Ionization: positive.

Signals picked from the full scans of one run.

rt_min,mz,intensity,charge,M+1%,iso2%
7.99,241.883,2.3e1,-,-,-
7.99,102.010,9.3e0,-,-,-
8.01,109.968,2.1e1,-,-,-
8.01,102.963,6.2e0,-,-,-
8.03,114.964,3.7e1,-,-,-
8.04,110.978,1.5e1,-,-,-
8.04,128.038,9.1e0,-,-,-
8.06,158.001,1.7e1,-,-,-
8.06,444.758,5.1e0,-,-,-
8.08,149.935,2.5e1,-,-,-
8.08,108.515,1.7e1,-,-,-
8.08,149.987,1.2e1,-,-,-
8.09,119.959,1.9e1,-,-,-
8.09,102.505,1.5e1,-,-,-
8.09,281.052,1.2e1,-,-,-
8.09,149.025,1.1e1,-,-,-
8.09,188.979,7.1e0,-,-,-
8.11,103.959,1.6e1,-,-,-
8.11,101.068,1.3e1,-,-,-
8.11,306.880,1.3e1,-,-,-
8.13,111.519,1.2e1,-,-,-
8.15,100.283,1.4e1,-,-,-
8.15,118.963,1.2e1,-,-,-
8.15,112.515,1.1e1,-,-,-
8.16,252.857,1.0e1,-,-,-
8.16,176.957,9.1e0,-,-,-
8.16,257.844,6.1e0,-,-,-
8.18,161.968,1.1e1,-,-,-
8.18,211.427,1.1e1,-,-,-
8.20,178.988,2.2e1,-,-,-
8.20,149.021,1.3e1,-,-,-
8.20,100.744,5.9e0,-,-,-
8.21,244.889,1.1e1,-,-,-
8.21,171.147,9.1e0,-,-,-
8.23,243.885,2.9e1,-,-,-
8.23,100.827,6.1e0,-,-,-
8.25,298.080,6.1e0,-,-,-
8.25,445.766,4.1e0,-,-,-
8.26,142.964,1.7e1,-,-,-
8.26,267.891,1.5e1,-,-,-
